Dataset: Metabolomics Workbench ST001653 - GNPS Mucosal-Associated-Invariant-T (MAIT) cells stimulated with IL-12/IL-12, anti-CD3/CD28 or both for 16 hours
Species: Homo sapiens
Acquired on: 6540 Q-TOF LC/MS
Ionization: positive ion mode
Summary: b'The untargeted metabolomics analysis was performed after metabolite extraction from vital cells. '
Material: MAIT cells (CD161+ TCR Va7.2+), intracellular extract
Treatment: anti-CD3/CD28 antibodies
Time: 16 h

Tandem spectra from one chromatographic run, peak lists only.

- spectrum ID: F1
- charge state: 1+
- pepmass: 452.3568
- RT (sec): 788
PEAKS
158.050,48
205.005,154
226.936,125
259.087,60
274.890,50
334.161,50
340.395,41
376.847,55
411.756,108
452.359,999

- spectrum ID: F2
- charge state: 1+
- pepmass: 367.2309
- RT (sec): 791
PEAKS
84.081,615
90.977,262
101.022,245
121.026,210
123.040,236
176.143,999
190.087,809
254.173,332
278.100,262
294.184,559

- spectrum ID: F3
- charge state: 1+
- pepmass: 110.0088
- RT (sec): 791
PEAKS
61.537,297
69.983,999
70.023,29
82.591,184
89.591,132
94.062,171

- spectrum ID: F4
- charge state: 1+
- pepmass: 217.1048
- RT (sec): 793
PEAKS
70.064,617
85.082,280
120.884,999
128.067,44
136.867,50
136.967,374
137.105,705
137.120,339
137.159,41
172.081,59

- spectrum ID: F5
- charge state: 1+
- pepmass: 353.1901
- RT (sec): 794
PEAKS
123.116,450
158.961,624
165.088,447
179.039,590
195.099,422
203.055,604
237.111,974
250.899,999
323.134,608
353.192,833

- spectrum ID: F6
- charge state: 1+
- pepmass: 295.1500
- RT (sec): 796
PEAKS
121.083,299
121.098,391
123.042,999
124.110,304
149.060,261
177.051,452
181.082,409
236.132,505
237.111,328
295.149,573

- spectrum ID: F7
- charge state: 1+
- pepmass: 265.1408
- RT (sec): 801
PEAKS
80.948,309
109.064,799
123.079,373
155.069,472
179.986,601
180.052,54
197.081,233
209.108,409
233.113,261
265.140,999

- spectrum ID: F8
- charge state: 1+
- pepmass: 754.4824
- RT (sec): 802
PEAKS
70.065,200
184.170,112
360.176,156
371.219,94
509.849,80
640.850,75
654.391,132
666.069,95
715.549,219
754.482,999

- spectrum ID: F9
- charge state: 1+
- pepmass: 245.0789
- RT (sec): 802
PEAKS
84.958,837
86.097,465
101.079,644
146.116,872
146.183,44
160.910,980
168.020,155
170.928,999
207.874,944
207.915,133

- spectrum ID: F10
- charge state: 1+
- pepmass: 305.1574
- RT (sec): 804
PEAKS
79.054,369
81.072,561
85.064,534
90.977,307
136.062,332
202.106,748
252.969,231
257.060,686
290.180,307
305.159,999

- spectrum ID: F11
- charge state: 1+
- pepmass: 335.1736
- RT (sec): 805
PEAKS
80.944,618
82.024,910
115.075,452
153.046,531
162.092,828
209.077,999
256.152,341
258.877,785
291.168,248
307.232,313

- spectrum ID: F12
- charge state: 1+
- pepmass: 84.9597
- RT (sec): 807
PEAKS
72.903,999

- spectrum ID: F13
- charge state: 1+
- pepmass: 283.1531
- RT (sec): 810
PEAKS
69.032,174
69.071,999
84.960,467
109.062,280
126.949,294
164.188,130
172.984,138
176.104,462
196.908,452
209.934,204

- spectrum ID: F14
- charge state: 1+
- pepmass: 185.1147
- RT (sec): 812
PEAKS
60.937,811
75.099,285
81.068,456
84.959,617
97.992,526
98.964,928
102.930,280
118.918,522
124.968,254
130.159,999

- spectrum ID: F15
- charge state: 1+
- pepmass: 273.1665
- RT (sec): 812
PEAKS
81.070,169
84.958,149
90.976,133
91.010,8
131.000,33
190.944,81
273.167,999

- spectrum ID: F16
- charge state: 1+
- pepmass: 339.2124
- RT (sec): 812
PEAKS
123.117,283
124.109,229
126.028,265
129.987,259
136.929,214
152.076,302
209.073,199
253.097,202
270.905,267
339.216,999

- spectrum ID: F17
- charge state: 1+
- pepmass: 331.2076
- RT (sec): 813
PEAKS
125.003,33
187.113,38
190.002,38
225.911,98
243.835,89
268.886,145
287.031,30
287.690,27
331.209,999

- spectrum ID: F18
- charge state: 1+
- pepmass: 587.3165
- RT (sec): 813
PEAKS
95.073,235
99.043,357
216.121,999
326.192,210
373.204,156
416.883,154
455.271,228
501.799,178
550.712,137
587.315,974

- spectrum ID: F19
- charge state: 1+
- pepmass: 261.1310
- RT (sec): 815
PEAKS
67.051,127
80.945,111
84.958,206
87.042,155
102.089,65
136.061,111
141.019,135
157.052,106
187.147,44
261.131,999

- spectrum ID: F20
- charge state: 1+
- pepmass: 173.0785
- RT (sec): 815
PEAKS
85.944,678
96.958,983
96.997,277
97.123,36
100.932,999
101.938,695
101.948,623
110.999,784
111.024,131
111.044,43

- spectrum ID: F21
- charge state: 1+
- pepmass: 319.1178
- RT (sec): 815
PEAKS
76.041,284
102.090,376
107.087,535
124.113,999
167.029,558
214.953,214
215.053,331
244.014,140
282.878,221
319.115,278

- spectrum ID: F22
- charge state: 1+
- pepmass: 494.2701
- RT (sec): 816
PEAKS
106.951,32
177.008,22
279.150,20
284.843,33
290.862,19
339.240,25
364.786,31
423.821,17
477.234,18
494.269,999

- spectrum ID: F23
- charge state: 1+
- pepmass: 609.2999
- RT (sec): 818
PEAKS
81.031,288
262.034,337
299.205,200
393.207,222
448.754,251
455.271,414
468.695,306
480.784,194
593.677,212
609.298,999

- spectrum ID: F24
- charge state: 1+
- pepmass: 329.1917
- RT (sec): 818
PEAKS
60.080,468
81.069,435
95.048,429
151.097,330
162.950,367
253.909,371
258.171,354
262.908,409
283.119,367
329.191,999

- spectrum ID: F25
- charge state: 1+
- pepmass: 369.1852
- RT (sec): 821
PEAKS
81.071,999
107.084,592
123.115,714
138.063,562
176.115,659
202.107,528
237.112,460
245.143,604
295.148,473
369.185,827

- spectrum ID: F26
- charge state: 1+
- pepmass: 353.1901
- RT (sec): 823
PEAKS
81.069,994
85.064,577
123.115,946
158.903,665
207.070,369
252.933,399
265.135,281
324.214,390
337.996,304
353.193,999

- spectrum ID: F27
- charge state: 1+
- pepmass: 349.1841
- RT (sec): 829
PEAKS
102.089,240
127.109,360
129.072,391
200.134,355
292.153,278
293.137,239
304.829,239
305.118,280
317.170,272
349.183,999

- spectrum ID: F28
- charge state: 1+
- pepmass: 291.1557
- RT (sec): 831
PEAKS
69.069,986
91.979,650
142.073,316
189.060,275
190.118,354
207.070,999
245.996,550
254.899,289
275.160,572
276.162,307

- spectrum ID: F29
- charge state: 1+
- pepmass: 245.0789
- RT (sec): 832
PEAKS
60.079,651
80.048,407
98.051,204
99.095,999
143.931,533
172.168,240
172.934,354
193.218,85
206.883,356
226.906,256

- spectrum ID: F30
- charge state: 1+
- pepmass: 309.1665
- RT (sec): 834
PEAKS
71.047,399
80.949,159
117.091,269
165.019,187
165.832,150
220.875,179
235.094,262
279.161,267
281.090,283
309.165,999
